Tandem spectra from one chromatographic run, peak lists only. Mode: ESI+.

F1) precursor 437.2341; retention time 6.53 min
(87.0432,14),(93.0674,14),(118.0759,13),(122.9926,13),(140.9988,13),(147.1229,14),(150.9889,14),(175.0127,14),(184.0365,13),(197.1913,13),(212.0979,16),(234.1465,14),(285.1106,14),(355.1519,22),(361.9911,13),(365.2281,14),(369.6978,16),(437.2320,100)

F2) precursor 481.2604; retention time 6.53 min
(87.0469,6),(98.9865,6),(115.0329,7),(171.0134,7),(172.0599,7),(172.0961,16),(174.9532,6),(195.0839,7),(203.1193,7),(219.2115,6),(229.0794,6),(261.1094,7),(267.0790,8),(290.1251,6),(311.2530,9),(319.2153,6),(477.0929,9),(481.2629,100)

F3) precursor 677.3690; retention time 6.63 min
(156.0774,11),(157.0947,9),(159.0942,10),(169.1132,11),(181.1009,9),(181.9525,10),(182.0759,8),(183.1504,11),(267.9926,8),(290.9264,8),(294.2245,9),(295.1561,9),(333.2322,9),(423.0912,8),(448.9767,8),(515.3284,17),(555.7295,9),(677.3721,100)

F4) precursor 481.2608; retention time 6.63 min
(112.8727,6),(154.9965,7),(172.0981,12),(177.0603,6),(186.1097,6),(189.0591,6),(226.8734,6),(246.0209,10),(250.1392,6),(254.1023,15),(267.1732,7),(268.1243,8),(277.1418,7),(293.0834,6),(299.8911,8),(304.3481,6),(368.8994,7),(481.2634,100)

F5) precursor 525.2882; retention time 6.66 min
(136.9286,7),(140.0703,7),(172.0989,13),(197.9288,7),(254.1012,11),(254.7471,7),(256.8517,7),(269.2045,10),(291.0047,7),(312.7383,7),(363.9225,7),(411.9462,7),(412.1600,7),(455.1600,7),(479.1575,7),(492.5426,7),(523.2697,8),(525.2875,100)

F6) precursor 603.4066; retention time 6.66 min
(227.1759,12),(302.9314,11),(314.0755,12),(321.0217,13),(329.2871,15),(341.2283,13),(347.1219,14),(347.1638,15),(354.2160,11),(375.2296,11),(380.9733,11),(409.1912,14),(468.0875,11),(519.3041,12),(523.3661,12),(539.3388,13),(601.2594,14),(603.4037,100)

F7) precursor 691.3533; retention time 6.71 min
(282.1548,5),(288.1160,5),(353.2715,10),(356.9826,5),(361.0693,6),(395.2668,5),(407.1896,7),(408.1766,6),(439.2503,5),(461.0828,6),(500.1290,5),(517.2275,5),(529.2977,65),(530.2992,13),(530.4528,5),(531.3155,8),(545.2551,5),(691.3539,100)

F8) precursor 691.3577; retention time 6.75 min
(183.1194,31),(197.1278,32),(244.0932,29),(283.0606,29),(295.9049,32),(358.1932,32),(380.8691,30),(387.1444,29),(390.2011,32),(391.8441,36),(410.1494,30),(483.0867,31),(497.1598,33),(498.1974,31),(529.2974,100),(551.5035,47),(661.8481,32),(689.7040,31)

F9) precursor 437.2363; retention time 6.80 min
(87.0469,12),(110.9759,14),(111.1121,10),(151.0745,14),(172.0970,10),(211.1409,11),(263.1903,12),(265.1304,11),(286.1253,13),(331.2222,12),(343.1627,12),(356.2130,11),(357.1456,16),(383.1530,11),(394.2359,11),(405.1623,15),(429.4239,14),(437.2371,100)

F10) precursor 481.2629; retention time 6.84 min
(86.0631,10),(101.9654,7),(133.0901,10),(149.0995,8),(155.0106,7),(175.0349,7),(185.1710,7),(208.0186,9),(212.0894,10),(218.1652,8),(254.1031,9),(259.0644,7),(288.0688,7),(379.7138,10),(422.8300,11),(436.1521,7),(479.2612,7),(481.2605,100)

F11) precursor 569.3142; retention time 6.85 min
(110.0711,9),(172.0932,13),(231.1126,9),(281.1674,9),(289.1799,14),(299.1586,11),(300.0256,10),(313.2732,10),(314.2769,11),(317.1304,13),(328.1018,9),(343.2265,17),(356.1944,9),(367.2104,10),(373.1728,12),(424.2946,9),(431.1641,10),(569.3105,100)

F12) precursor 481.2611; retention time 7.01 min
(86.0594,6),(121.0363,7),(133.9791,6),(164.9185,7),(169.0902,6),(172.0988,15),(189.0921,6),(206.9907,6),(217.0846,6),(225.0509,6),(254.0974,7),(294.9515,6),(305.0910,6),(310.1252,6),(330.0779,6),(401.8424,6),(422.0457,6),(481.2614,100)

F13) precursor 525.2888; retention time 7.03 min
(87.0432,10),(128.9491,8),(167.0311,7),(177.0842,7),(221.1052,7),(227.0533,12),(238.7898,8),(249.1093,8),(254.0990,11),(256.0974,7),(279.1436,7),(294.1122,7),(301.1905,7),(309.1353,7),(314.1682,7),(346.0779,8),(522.5711,7),(525.2879,100)

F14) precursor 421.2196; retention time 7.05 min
(87.0451,5),(106.0071,5),(132.0807,6),(134.9818,5),(137.0939,5),(145.0975,5),(155.0956,6),(160.9854,5),(187.0258,5),(187.1264,5),(190.9608,5),(252.0829,5),(260.1309,7),(295.1999,10),(349.1951,6),(363.1591,5),(419.1877,5),(421.2176,100)

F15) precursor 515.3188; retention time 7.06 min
(91.0136,15),(91.0535,13),(131.0024,14),(139.1098,14),(141.0201,14),(156.0138,26),(183.0725,14),(217.1651,15),(233.1871,37),(265.2522,24),(280.1583,17),(281.1373,15),(287.1552,14),(295.0641,14),(327.1914,29),(430.7967,14),(431.2011,22),(515.3210,100)

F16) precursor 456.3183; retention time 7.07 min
(71.0482,33),(102.0758,34),(117.0891,44),(137.0916,30),(172.0966,29),(175.0375,29),(194.0736,51),(205.0867,100),(206.0850,30),(233.1897,64),(240.0925,52),(255.1599,53),(286.1892,31),(390.8686,30),(393.4312,30),(409.1875,30),(437.2445,31),(447.2946,42)

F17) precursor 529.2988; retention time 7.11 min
(87.0396,7),(116.9879,6),(125.1338,8),(135.0443,7),(151.0747,7),(172.0968,11),(178.1282,6),(249.1096,7),(265.2554,6),(274.9297,6),(290.9508,6),(301.1389,17),(302.1457,8),(335.1245,8),(353.2697,18),(526.2905,19),(527.3081,8),(529.2979,100)

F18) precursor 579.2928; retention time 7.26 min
(120.9904,5),(194.0999,5),(211.0543,5),(235.0205,6),(268.1148,5),(301.1417,100),(301.8550,5),(302.1444,21),(327.2303,11),(328.2278,7),(328.2964,6),(345.0988,6),(357.1705,6),(384.8830,5),(533.3088,6),(540.1984,6),(577.2928,11),(577.5234,6)

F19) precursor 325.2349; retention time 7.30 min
(79.0531,32),(107.0831,57),(108.9644,32),(109.1038,39),(121.1019,37),(131.0007,77),(149.0097,74),(171.0291,32),(175.1453,32),(183.1398,33),(186.2214,100),(190.0116,36),(195.0868,32),(211.1120,42),(250.8724,34),(261.0229,40),(279.0247,49),(325.2328,69)

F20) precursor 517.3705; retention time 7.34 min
(87.0469,5),(95.0861,5),(98.9806,5),(113.9460,5),(119.0825,5),(126.0313,5),(172.0959,10),(179.0523,9),(205.1329,5),(231.0754,5),(262.1351,5),(301.1396,12),(303.1806,10),(325.0840,6),(357.2340,6),(399.2561,5),(434.1945,6),(517.3705,100)

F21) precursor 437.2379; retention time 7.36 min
(88.0756,11),(147.0151,11),(178.0511,9),(179.0471,9),(185.0006,12),(207.0364,10),(211.0254,9),(234.0737,11),(259.1252,10),(268.0825,11),(285.1308,10),(307.1168,16),(393.1868,10),(408.2110,9),(414.1644,16),(435.1417,9),(435.2172,9),(437.2368,100)

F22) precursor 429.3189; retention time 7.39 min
(76.9378,8),(126.0895,8),(130.0600,9),(153.0651,8),(166.0770,8),(172.0931,11),(173.1309,8),(213.1127,8),(267.1651,12),(307.0212,8),(308.9853,8),(311.2929,9),(324.3260,10),(337.1879,8),(354.2166,8),(390.1933,12),(427.3613,8),(429.3191,100)

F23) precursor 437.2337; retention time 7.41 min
(138.0524,9),(172.1021,8),(177.0475,9),(182.9464,9),(184.9500,9),(185.0125,8),(191.1178,9),(192.9965,8),(204.1182,8),(221.1233,9),(234.0041,13),(239.9989,10),(267.1609,8),(286.2200,9),(303.1450,8),(326.2864,8),(373.2156,10),(437.2363,100)

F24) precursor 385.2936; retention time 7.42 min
(77.0407,19),(82.9448,15),(99.0461,13),(108.8629,14),(163.1086,14),(164.9289,15),(175.9963,13),(200.1110,13),(210.0940,18),(217.0864,14),(226.1051,15),(293.0670,14),(321.2112,14),(325.2209,15),(339.2289,16),(383.1928,14),(383.3096,20),(385.2932,100)

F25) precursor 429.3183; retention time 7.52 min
(69.9634,6),(101.0622,6),(105.0475,7),(129.0035,6),(133.0834,9),(137.9846,7),(141.0652,7),(146.9979,7),(167.0751,6),(208.0562,6),(221.1055,7),(231.9318,7),(248.7991,7),(249.1661,6),(335.1682,6),(337.2603,6),(427.3387,7),(429.3186,100)

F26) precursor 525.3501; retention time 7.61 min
(80.9467,7),(86.0576,8),(87.0433,6),(123.1207,6),(127.1498,6),(149.0609,7),(172.0993,13),(211.1469,7),(218.9324,6),(219.9395,6),(224.1157,6),(298.2176,6),(301.1424,12),(343.2237,6),(400.9029,6),(447.2844,7),(495.7339,6),(525.3490,100)

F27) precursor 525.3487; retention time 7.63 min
(87.0433,6),(113.8593,6),(130.0849,12),(135.1229,7),(149.1337,7),(158.0778,6),(162.9868,6),(172.1026,7),(173.0107,6),(185.8960,9),(198.0753,6),(219.1796,6),(281.1310,6),(308.2521,6),(321.2397,8),(339.0038,7),(443.8329,6),(525.3492,100)

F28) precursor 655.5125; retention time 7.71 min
(177.0608,6),(199.0440,4),(201.1303,5),(254.8842,4),(270.1291,4),(299.1935,5),(337.1912,8),(337.2719,20),(337.7498,6),(338.2755,6),(338.7194,4),(339.2507,100),(340.2535,29),(341.2089,6),(341.2549,9),(342.7456,4),(351.2510,4),(425.2124,14)

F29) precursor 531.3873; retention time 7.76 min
(109.0974,6),(172.0965,9),(184.8914,6),(198.0273,6),(199.0917,6),(236.1590,6),(253.0785,6),(267.0083,6),(285.1517,6),(317.2195,6),(328.1456,6),(351.9684,7),(359.3156,6),(360.8395,7),(395.2122,6),(412.2701,8),(466.0139,6),(531.3862,100)

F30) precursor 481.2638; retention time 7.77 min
(89.0569,7),(91.0555,7),(128.9697,7),(158.0758,8),(164.9227,9),(172.0955,15),(182.0362,7),(183.1321,7),(206.1254,10),(218.9885,7),(254.0990,8),(283.1744,10),(303.1515,7),(354.1384,7),(362.8209,7),(365.1760,7),(428.0378,10),(481.2630,100)

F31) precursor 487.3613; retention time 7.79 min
(114.9352,5),(130.0828,5),(173.0980,6),(184.8848,5),(202.1635,5),(211.1558,6),(225.0752,5),(242.0977,5),(247.1310,5),(248.0693,6),(265.2034,5),(293.2136,6),(311.2943,11),(435.2942,5),(456.1798,5),(456.3836,6),(485.2613,5),(487.3602,100)

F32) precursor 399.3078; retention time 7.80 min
(54.0110,4),(95.0844,7),(120.0849,3),(130.0805,5),(131.0185,3),(133.9719,3),(136.0720,3),(172.0964,5),(185.1227,4),(188.9913,3),(215.8815,3),(299.2589,4),(325.2139,3),(357.2552,4),(357.8778,3),(379.3289,3),(397.2320,7),(399.3090,100)

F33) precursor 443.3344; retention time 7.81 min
(87.0434,13),(101.0603,6),(102.0559,5),(107.0866,8),(109.0975,5),(128.9584,5),(130.0896,7),(139.1383,6),(152.0586,6),(156.0778,10),(158.0784,8),(161.9759,6),(183.0326,5),(199.0721,6),(212.0840,5),(212.1130,5),(402.9756,6),(443.3353,100)

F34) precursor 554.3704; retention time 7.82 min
(91.0650,5),(158.1033,4),(167.0777,4),(172.0975,6),(214.0425,4),(229.0981,4),(262.1423,6),(301.1392,5),(316.8196,4),(391.2350,4),(395.1925,4),(417.1156,5),(419.2212,4),(429.2825,6),(447.2948,6),(454.8942,4),(552.3486,4),(554.3724,100)

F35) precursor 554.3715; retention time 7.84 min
(117.0955,4),(162.8931,4),(168.0195,3),(172.0954,6),(174.0924,3),(174.1265,4),(186.1221,4),(197.1193,6),(223.0193,4),(264.1480,3),(281.1280,3),(301.1388,4),(327.2303,5),(389.2439,8),(425.2336,4),(447.2967,6),(505.3133,4),(554.3728,100)

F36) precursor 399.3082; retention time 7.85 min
(111.0474,11),(120.0827,9),(131.0868,10),(134.1013,9),(136.9918,9),(149.0549,8),(154.9425,8),(157.0678,9),(162.9083,10),(172.0991,11),(172.1335,8),(178.9890,9),(183.0138,12),(184.8904,8),(189.0761,9),(195.0678,8),(338.2031,9),(399.3092,100)

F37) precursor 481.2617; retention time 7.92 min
(136.0604,5),(139.0492,5),(153.9889,6),(165.9465,6),(171.1465,8),(172.0986,15),(214.0076,5),(219.0209,5),(223.0622,6),(228.0403,5),(244.0501,5),(260.1026,6),(277.1063,5),(298.9289,5),(299.0629,6),(306.1584,5),(401.2178,5),(481.2628,100)

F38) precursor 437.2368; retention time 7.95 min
(111.0453,6),(119.0698,6),(170.9593,6),(187.1649,6),(189.0078,6),(200.0550,6),(200.1169,6),(241.0471,6),(242.9924,6),(252.0930,6),(271.2051,6),(339.1506,6),(350.1845,6),(356.9347,6),(375.1808,6),(385.8086,6),(416.1842,7),(437.2376,100)

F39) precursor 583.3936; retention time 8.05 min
(117.0913,5),(120.0894,5),(169.1941,5),(172.0967,5),(205.1138,6),(222.1120,5),(242.8531,5),(263.0090,6),(297.2407,7),(301.1391,5),(302.1514,8),(327.1978,7),(378.8710,6),(389.2552,5),(545.7258,5),(573.7765,5),(581.2811,6),(583.3934,100)

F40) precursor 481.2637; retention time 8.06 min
(81.0685,6),(93.0697,6),(130.0881,4),(140.0662,4),(158.0860,5),(184.8962,6),(240.0886,4),(257.1077,4),(273.0580,5),(296.0732,6),(365.1460,4),(388.8290,4),(421.2346,4),(423.3546,4),(424.2140,5),(461.4250,6),(479.3640,4),(481.2615,100)

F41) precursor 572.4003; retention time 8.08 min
(117.0912,33),(172.0996,18),(281.9518,16),(313.2008,30),(331.2108,26),(371.2401,19),(387.2403,21),(389.2503,100),(390.2581,29),(447.2952,44),(448.3181,19),(487.3288,25),(505.3361,51),(506.3411,19),(563.3752,41),(569.3150,58),(569.3976,20),(570.3162,60)

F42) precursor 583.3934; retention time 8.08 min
(117.0896,5),(133.0839,11),(159.1022,2),(172.0959,5),(213.0346,2),(240.0945,2),(254.1031,3),(281.8984,2),(301.1373,3),(313.2005,2),(353.2375,3),(353.2637,3),(371.2383,5),(389.2521,4),(447.2900,3),(553.2737,2),(563.3735,4),(583.3923,100)

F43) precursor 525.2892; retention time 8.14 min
(112.0720,5),(115.0908,5),(131.0936,7),(150.0844,5),(157.0254,5),(169.0336,5),(172.0939,10),(179.0371,6),(190.1209,5),(197.1443,5),(216.1883,5),(269.0292,5),(301.1382,5),(302.9876,5),(379.0795,5),(385.8318,5),(390.7358,5),(525.2896,100)

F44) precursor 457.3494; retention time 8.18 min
(90.9855,3),(95.0864,3),(117.0461,3),(135.1139,3),(160.0113,3),(162.9084,3),(188.0744,4),(203.1059,3),(229.2066,3),(283.2753,3),(314.7499,3),(317.9106,3),(321.1369,3),(341.4243,3),(373.0241,3),(454.8055,3),(455.2338,3),(457.3507,100)

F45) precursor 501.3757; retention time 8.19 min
(133.0905,8),(161.0212,7),(165.0210,6),(172.0953,7),(184.0750,6),(184.8865,9),(186.1087,7),(202.9077,6),(220.8488,6),(242.8457,6),(249.1916,7),(252.8733,6),(254.0410,8),(268.1011,6),(305.9257,6),(364.1363,7),(379.1186,6),(501.3777,100)

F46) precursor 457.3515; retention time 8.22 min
(109.1038,9),(127.0738,8),(146.9114,7),(147.0656,8),(164.9163,9),(172.1002,8),(178.1312,8),(184.8837,9),(188.0689,8),(212.0813,7),(240.0862,8),(248.9093,7),(283.1449,8),(290.1686,9),(308.9230,8),(323.1563,7),(331.2753,8),(457.3508,100)

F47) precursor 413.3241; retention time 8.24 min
(115.0973,8),(130.0534,9),(156.0953,11),(164.9878,8),(174.9893,12),(180.0411,8),(186.1086,7),(229.1524,8),(237.2142,7),(250.9141,8),(254.1012,7),(280.8583,8),(327.0766,23),(357.2391,7),(399.1623,7),(410.4765,10),(411.4653,12),(413.3225,100)

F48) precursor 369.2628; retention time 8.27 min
(97.0974,11),(119.0835,12),(131.0824,11),(143.0841,14),(147.1111,11),(165.0951,14),(180.9678,11),(183.0408,12),(184.8876,17),(185.8826,11),(213.1711,11),(238.1060,12),(282.1757,11),(282.2458,12),(317.0074,12),(334.7430,11),(367.2419,14),(369.2626,100)

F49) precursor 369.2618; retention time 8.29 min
(107.0497,14),(109.0996,10),(117.0698,9),(144.0535,10),(155.1060,9),(184.8870,13),(199.0807,10),(209.0325,10),(225.0336,9),(249.1414,11),(266.8072,10),(279.2483,10),(280.2090,10),(282.2158,10),(295.1777,11),(315.1909,9),(327.2279,17),(369.2627,100)

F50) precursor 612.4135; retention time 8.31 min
(87.0417,4),(172.0985,8),(184.8883,6),(243.1021,4),(255.1036,4),(284.8199,5),(313.2161,4),(371.1531,4),(389.2552,6),(389.3016,4),(390.2477,4),(401.1825,4),(447.2973,8),(447.3417,6),(448.2938,4),(505.3296,5),(597.1409,4),(612.4125,100)

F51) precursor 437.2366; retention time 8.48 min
(86.0652,8),(90.9799,5),(109.0976,6),(113.0000,5),(123.0769,5),(184.8862,10),(203.1061,5),(233.0356,5),(249.1102,6),(252.8830,5),(300.1438,5),(318.9573,6),(326.0826,5),(390.3594,5),(419.3725,5),(434.3373,7),(435.1829,5),(437.2362,100)

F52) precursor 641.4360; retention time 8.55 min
(131.0734,2),(184.8933,3),(224.1551,2),(253.2087,3),(283.2806,2),(325.2145,3),(331.2177,2),(333.3193,3),(346.8452,2),(387.8813,2),(390.2661,3),(409.2093,2),(440.2942,3),(447.2958,5),(498.1636,3),(505.3403,3),(563.9772,2),(641.4349,100)

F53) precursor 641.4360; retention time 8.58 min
(147.1212,3),(184.8930,3),(187.8076,2),(221.0145,3),(233.1750,4),(244.1592,2),(287.1765,3),(313.1912,3),(317.2060,3),(331.2097,4),(339.1255,3),(389.2509,8),(390.2456,3),(526.2923,3),(562.8777,3),(563.3767,3),(633.4323,2),(641.4353,100)

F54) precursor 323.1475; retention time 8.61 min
(115.9627,19),(127.8887,15),(135.1186,15),(149.0297,22),(212.0931,17),(227.9888,22),(230.8651,15),(230.9907,27),(233.9032,18),(234.0777,19),(245.9943,27),(252.1363,19),(260.0169,100),(278.0232,43),(289.8067,16),(290.0208,88),(308.0352,58),(323.1453,44)

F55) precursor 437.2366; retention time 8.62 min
(87.0436,7),(116.9860,5),(158.0836,6),(163.0760,4),(172.9903,5),(177.0188,5),(184.0644,5),(184.8845,7),(187.0103,5),(201.0434,6),(206.9915,6),(209.1075,5),(250.1970,5),(266.1488,5),(268.1209,5),(268.1502,5),(270.3061,5),(437.2374,100)

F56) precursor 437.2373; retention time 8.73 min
(140.0383,7),(152.0860,6),(162.9087,6),(165.1643,7),(170.0357,8),(176.9872,8),(184.8873,9),(202.9958,6),(215.1205,7),(223.2276,6),(262.0883,6),(280.9754,6),(314.1808,6),(323.1461,6),(409.1814,7),(435.2685,6),(435.3069,13),(437.2374,100)

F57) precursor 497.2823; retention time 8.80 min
(101.0628,8),(143.0015,6),(172.0953,12),(181.1237,9),(182.8911,6),(186.1149,6),(216.9149,6),(217.0760,6),(221.0448,6),(236.1280,13),(300.9478,6),(353.2357,6),(439.8501,6),(439.9204,6),(441.2207,29),(442.8186,7),(495.2813,7),(497.2807,100)

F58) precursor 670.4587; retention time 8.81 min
(172.0987,5),(197.1266,5),(242.8449,3),(283.2705,4),(319.2248,4),(343.2058,4),(359.2988,3),(389.2533,3),(390.2576,3),(421.2588,5),(447.3001,5),(505.3535,4),(506.3474,3),(563.3746,3),(606.2369,3),(622.4287,3),(662.8348,3),(670.4589,100)

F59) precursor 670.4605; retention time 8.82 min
(153.0588,3),(159.1833,3),(204.1791,3),(252.1321,2),(311.2896,3),(345.2083,2),(375.2674,2),(389.2554,4),(393.2291,3),(396.4245,3),(447.2948,3),(505.3350,3),(519.2670,4),(543.7423,2),(597.1190,3),(667.3975,4),(668.4243,3),(670.4579,100)

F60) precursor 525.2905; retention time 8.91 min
(46.9438,7),(90.9741,6),(124.0889,6),(172.0956,7),(175.1538,6),(184.8897,16),(190.0999,6),(191.8360,6),(200.1029,6),(218.1101,6),(247.0249,6),(248.0732,7),(349.0400,8),(431.3635,6),(441.8134,6),(459.1867,7),(495.8411,6),(525.2901,100)

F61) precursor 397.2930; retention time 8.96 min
(93.0727,16),(99.0420,10),(107.0865,10),(115.9633,15),(121.0167,11),(121.1012,13),(130.9979,10),(140.9825,10),(141.0958,10),(159.1120,10),(163.1111,11),(163.1552,13),(173.0106,11),(177.9822,14),(187.0042,10),(353.1436,10),(354.0819,11),(397.2939,100)

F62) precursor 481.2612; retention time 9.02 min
(99.0578,5),(124.1151,5),(172.1001,6),(173.0967,5),(184.8857,9),(186.1095,5),(186.1379,6),(233.0669,5),(237.1063,4),(252.1333,5),(254.0984,5),(271.2306,6),(287.8157,5),(316.7057,4),(355.2232,5),(479.2624,12),(479.3295,8),(481.2610,100)

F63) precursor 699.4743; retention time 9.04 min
(117.0929,3),(152.0608,3),(162.9079,3),(181.9500,3),(184.8896,3),(226.9476,3),(233.0044,4),(277.7978,3),(283.0872,3),(284.8069,3),(331.2309,3),(365.1677,3),(369.2281,3),(506.3296,4),(543.1731,3),(563.3749,5),(677.7025,3),(699.4758,100)

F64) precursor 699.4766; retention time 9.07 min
(186.1237,5),(215.1635,4),(216.1209,4),(231.0698,4),(233.1777,4),(254.1103,4),(274.1294,4),(284.8226,6),(290.1782,4),(368.8658,4),(371.2404,5),(430.9293,4),(447.2931,4),(561.3431,5),(621.4002,5),(621.4141,4),(679.4570,4),(699.4730,100)

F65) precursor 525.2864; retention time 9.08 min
(90.9815,10),(111.0850,7),(166.0079,7),(172.0978,8),(184.8883,11),(240.1312,8),(242.8495,8),(247.2307,7),(255.0618,8),(261.2192,8),(289.9920,7),(307.3035,7),(337.1033,7),(346.1745,7),(420.9442,7),(460.8144,7),(518.1733,7),(525.2883,100)

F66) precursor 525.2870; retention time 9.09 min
(182.8979,7),(184.8885,12),(217.1243,6),(222.9447,6),(245.1160,6),(252.8764,6),(252.9422,7),(269.0060,7),(269.9425,6),(319.1906,6),(348.3042,6),(359.1382,7),(363.2825,6),(363.9041,7),(406.9352,6),(431.2386,6),(523.2670,7),(525.2877,100)

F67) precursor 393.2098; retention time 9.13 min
(87.0433,16),(107.0844,14),(134.0412,13),(170.9928,17),(172.0975,13),(184.8893,32),(208.0531,15),(226.9486,16),(241.0838,14),(324.8013,13),(350.3252,13),(353.7116,14),(359.2888,20),(371.9567,13),(391.1654,13),(391.2204,14),(391.3307,17),(393.2084,100)

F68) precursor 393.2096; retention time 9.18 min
(82.0574,11),(87.0450,13),(90.9738,11),(111.1225,13),(123.1139,11),(159.0943,13),(173.1083,11),(199.1473,11),(211.1697,11),(212.1066,11),(228.0607,13),(229.1035,13),(245.0753,13),(250.1801,12),(321.3496,13),(347.2918,12),(357.2379,12),(393.2088,100)

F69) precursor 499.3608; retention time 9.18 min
(109.1005,14),(162.9954,13),(167.0799,13),(172.0887,13),(184.8877,35),(186.1189,14),(207.0678,18),(229.1186,19),(242.8492,13),(250.8849,20),(305.1394,14),(332.2372,17),(346.8363,13),(359.1392,13),(451.8372,15),(479.2621,15),(497.2825,22),(499.3651,100)

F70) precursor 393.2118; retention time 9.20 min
(93.0694,9),(116.9877,9),(139.0793,12),(150.0305,10),(163.1464,9),(174.9927,9),(184.8916,16),(186.1107,9),(189.0428,9),(235.1392,10),(261.2284,9),(272.1479,11),(305.1463,11),(318.0477,10),(331.1982,10),(349.2410,10),(354.2759,9),(393.2076,100)

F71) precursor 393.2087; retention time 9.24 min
(81.0718,9),(95.0881,10),(105.0697,9),(120.9859,8),(121.1013,16),(137.0938,8),(140.0868,10),(144.0864,9),(149.0228,10),(149.1286,10),(158.0920,9),(181.1170,8),(184.8915,9),(226.9506,8),(254.1003,13),(365.7223,8),(391.2512,9),(393.2108,100)

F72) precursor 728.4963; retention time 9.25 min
(144.0460,5),(247.1024,5),(249.1460,4),(284.8073,5),(290.1306,5),(311.1027,7),(324.1818,4),(389.8712,5),(445.3162,5),(448.3458,4),(505.3280,5),(563.3708,5),(611.4022,5),(622.4119,5),(679.4736,5),(685.4402,6),(725.4365,6),(728.4956,100)

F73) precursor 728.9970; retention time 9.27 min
(117.0878,9),(172.0956,7),(185.8943,5),(200.9863,6),(254.0978,5),(259.8554,6),(267.1641,6),(271.0246,5),(279.0085,6),(283.8269,6),(313.2060,6),(331.1877,9),(387.2542,6),(389.2498,7),(447.2868,9),(448.2953,6),(671.4499,7),(728.9968,100)

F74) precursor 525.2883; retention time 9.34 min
(172.0975,6),(183.0831,5),(184.8857,6),(204.0867,6),(223.1069,4),(310.6679,5),(342.7651,4),(349.0072,5),(372.2287,4),(419.1226,5),(427.6750,4),(439.8420,5),(463.7974,4),(481.3708,4),(522.5913,5),(523.2746,5),(523.3277,5),(525.2878,100)

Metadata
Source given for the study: environmental samples
MS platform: maXis
Preparation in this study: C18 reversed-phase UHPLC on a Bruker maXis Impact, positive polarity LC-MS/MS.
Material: bacterial isolate
Setting: cave
Title: Cave Bacteria Metabolic Profiling
Keywords: Cave Bacteria
